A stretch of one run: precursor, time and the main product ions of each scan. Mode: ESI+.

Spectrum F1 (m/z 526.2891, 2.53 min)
strong (>30%): 526.2894 465.2334
medium (5-30%): 341.2984
weak (<5%): 421.2671 465.2650 508.4185 509.3721 509.4103 475.0084 167.9792 508.3044 491.3809 327.2075 508.3564 466.2447 466.2834 385.2831 196.0497 124.9356 239.0949 133.0882 210.1406

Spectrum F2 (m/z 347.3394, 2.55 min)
strong (>30%): 329.3276 347.3393 313.2741
medium (5-30%): 331.2814 255.2898 239.2401 69.0473 147.1615 330.2439 134.1566
weak (<5%): 102.1060 199.1366 87.0902 305.1654 72.0751 174.1285 257.2445 76.1015 61.0880 59.0667 330.2693 273.2952 273.3022 273.3156 117.1289 91.1204 98.9906

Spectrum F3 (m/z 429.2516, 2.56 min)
strong (>30%): 429.2510 295.1936
medium (5-30%): 369.2301
weak (<5%): 412.1700

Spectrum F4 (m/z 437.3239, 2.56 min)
strong (>30%): 437.3211
medium (5-30%): 377.1299 336.1824
weak (<5%): 261.0427 377.2259 375.2505 377.2522 419.3288 377.2684 396.1987 354.2101 420.2438 419.3531 217.0546 405.3390 117.0684 420.3427 321.1998 379.2356 295.1902 301.2202

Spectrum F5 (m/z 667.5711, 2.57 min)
strong (>30%): 337.2918
medium (5-30%): 667.5638 552.5081

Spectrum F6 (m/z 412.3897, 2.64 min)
strong (>30%): 412.3916 353.2650
medium (5-30%): 59.0630 363.2679 376.3220 377.3314 395.3559 377.3513 100.1104 395.2049 395.2835 394.3776 377.2677
weak (<5%): 395.3130 395.3298 353.3177 317.3076 256.2601 163.1451 345.2842 85.0613 233.1042 80.9525 141.0790 395.2625 394.2950 377.3102 329.1165 324.3305

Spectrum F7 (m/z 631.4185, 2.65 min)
strong (>30%): 301.1407 631.4263
medium (5-30%): 353.2628

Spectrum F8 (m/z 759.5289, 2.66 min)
strong (>30%): 759.5271 429.2509 699.4996
medium (5-30%): 295.1937 625.4572 369.2348 403.2806
weak (<5%): 607.4622 387.2495 477.2529 607.4493 742.5067 351.2266

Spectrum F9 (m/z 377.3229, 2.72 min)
strong (>30%): 377.3175 342.2976 360.3089
medium (5-30%): 256.9654 266.2552 248.2435 261.0434 268.2631 359.3032 336.2833 250.2518 217.0520
weak (<5%): 340.2922 267.2527 123.1154 286.2732 149.0199 122.1095 317.0172 121.1026 96.0888 341.2925 294.2189 81.0678 136.1222 294.1293 285.2770 279.0536 249.2476 67.0562 228.2119 99.0892 137.1285 210.1161 340.3039 135.1176

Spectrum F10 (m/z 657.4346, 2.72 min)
strong (>30%): 301.1400
medium (5-30%): 657.4333 379.2819
weak (<5%): 301.2127

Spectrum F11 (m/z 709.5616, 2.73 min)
strong (>30%): 379.2817 353.2656
medium (5-30%): 709.5574

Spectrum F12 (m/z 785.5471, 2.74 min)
strong (>30%): 785.5497 429.2963 455.2665
medium (5-30%): 429.2493 725.5158 321.2090 395.2470 633.4730 295.1950
weak (<5%): 309.2792 369.2313 310.2836 429.4416 363.3112 768.5591 651.4984 651.4655

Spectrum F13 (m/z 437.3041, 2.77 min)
strong (>30%): 437.3082
medium (5-30%): 377.1267
weak (<5%): 261.0463 420.2561 385.3112 217.0519 377.2652 377.1613 419.3858 379.2831 420.3723 402.3089 402.3463 352.2443 143.0867 303.2201 256.9687 253.1098 159.1145 80.9471 402.3301 238.9766 420.3185 419.3034 373.3101 160.9884 307.2171

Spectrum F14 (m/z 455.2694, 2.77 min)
strong (>30%): 321.2099 455.2678
medium (5-30%): 395.2471

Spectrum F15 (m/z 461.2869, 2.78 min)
strong (>30%): 379.2805 461.2854
medium (5-30%): 104.9917 420.2880
weak (<5%): 401.2625 426.3321

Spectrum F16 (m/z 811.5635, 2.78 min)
strong (>30%): 455.2672 811.5604 321.2086
medium (5-30%): 395.2457 751.5394 659.4870
weak (<5%): 677.5015

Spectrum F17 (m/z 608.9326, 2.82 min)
strong (>30%): 430.7878 608.9312 443.2283
medium (5-30%): 461.2348 431.2924 549.2543 591.3872 468.3865 321.2066 342.3112 313.1450
weak (<5%): 468.3694 549.3446 314.1511 450.3724 206.0860 192.9587 591.4918 312.3285 341.2930 467.3694 149.0195 443.1970 294.3019 444.2279 205.0893 150.0324 591.6128 314.1347

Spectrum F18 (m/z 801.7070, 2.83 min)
strong (>30%): 445.4151 379.2819 801.7156
medium (5-30%): 371.2187
weak (<5%): 743.5495 765.4829 741.5829 445.2891 445.2435 410.2219 741.5570 709.4835 623.4039 592.3830

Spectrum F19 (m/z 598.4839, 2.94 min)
strong (>30%): 598.4886
medium (5-30%): 581.4615
weak (<5%): 538.1784 371.2201 177.1098 320.3110 133.0845 371.2442 538.2120 343.3175 89.0578 301.1475 303.2862 102.1290 545.4457 279.1642 538.2501 59.0650 269.1531 311.2912 563.3858 596.5813 563.4504 71.0863 379.2835 320.1558 451.3750 221.1382 265.1675 358.1399 320.2547 563.4813 299.2932 495.4043 453.1985 241.1038

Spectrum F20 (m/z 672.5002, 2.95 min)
strong (>30%): 672.5046 637.4713
medium (5-30%): 399.2372 467.3705 483.3661 381.2251 227.1274
weak (<5%): 655.4948 316.1841 655.4594 531.4077 171.0968 363.3100 497.3759 612.2373 125.0954 59.0623 469.3500 655.4188 313.2676 379.2804 394.2997 393.2964 259.1746 301.1457 385.2292 425.3157 610.2358 552.5195 394.2514 654.4103 574.4886 670.3484 552.4999 655.3682 654.3915

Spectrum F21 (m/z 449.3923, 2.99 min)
strong (>30%): 59.0623 449.3939

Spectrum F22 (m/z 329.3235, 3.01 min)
strong (>30%): 329.3250 311.3143
medium (5-30%): 98.9835 313.1456 149.0241 252.9953 205.0846 312.2973 91.0532 174.9914
weak (<5%): 250.9975 270.1441 312.1587 255.1252 59.0632 312.3215 176.9902 294.2948 183.0618 294.1689 199.1768 186.1112 287.1600 269.1841 80.9708 239.0788 311.1940 311.2145 283.3264 165.0428 102.1255 58.0680 88.1108 294.2295

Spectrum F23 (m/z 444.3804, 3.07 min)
strong (>30%): 444.3779 59.0627
medium (5-30%): 310.2148 395.3301 427.3717 309.2101
weak (<5%): 427.3381 409.3723 377.3362 384.2443 345.2790 377.3146 426.3836 335.2885 409.3320 102.1296 109.0992 185.1161 88.1127 349.3074 381.3117 324.2218 367.3205 321.2747 427.2996 149.0938 399.2520 367.2957 359.3288 175.0181 301.1447 71.0529 416.3611 381.3710 302.1423 267.2627

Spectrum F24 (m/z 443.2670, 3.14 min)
strong (>30%): 323.2263 443.2673 309.2094 425.3767
medium (5-30%): 383.2494 256.2614
weak (<5%): 123.1166 324.2283 322.3115

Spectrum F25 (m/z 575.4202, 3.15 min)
strong (>30%): 575.4196 279.1573 280.1634 149.0234 205.0856
medium (5-30%): 206.0883 150.0255 517.3617 387.2997 59.0629 540.3887 499.3545
weak (<5%): 297.1872 231.0674 412.3515 418.3330 515.3010 502.4001 307.1154

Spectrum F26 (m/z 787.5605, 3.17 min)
strong (>30%): 787.5590 443.2698
medium (5-30%): 727.5391 309.2095 653.5045 383.2468 667.5191 635.4944
weak (<5%): 646.4849 401.2579 503.2007

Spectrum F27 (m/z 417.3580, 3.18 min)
strong (>30%): 399.3312 273.2193 400.3442 382.3275
medium (5-30%): 255.2128 381.3057 353.3444 400.3152 385.3481 167.0892 95.0867 399.3077 400.2119 381.3438 334.2404 129.0535 161.1294 371.3323 363.2958 346.3298 81.0682 59.0626 121.0974 112.0442 197.0783 109.1042 185.1304
weak (<5%): 400.2740 159.1211 357.3014 357.1920 157.0891 341.1890 335.1131 147.1111 145.1031

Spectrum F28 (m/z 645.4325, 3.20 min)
strong (>30%): 301.1422 645.4409
medium (5-30%): 367.2802
weak (<5%): 585.3768 610.4526 610.4302

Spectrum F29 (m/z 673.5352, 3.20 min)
strong (>30%): 329.2433 673.5317
medium (5-30%): 367.2829 613.5089 389.2626
weak (<5%): 638.4697

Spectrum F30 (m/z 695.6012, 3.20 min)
strong (>30%): 351.3087 695.5958
medium (5-30%): 580.5363
weak (<5%): 350.3097

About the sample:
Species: Mus musculus
Sample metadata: treatment: palmitate + oleate; material: macrophages; genotype: wild type; method: QTOF positive mode
Data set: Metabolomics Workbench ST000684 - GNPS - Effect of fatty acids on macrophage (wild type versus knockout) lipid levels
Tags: Metabolomics Workbench, ST000684, MS analysis
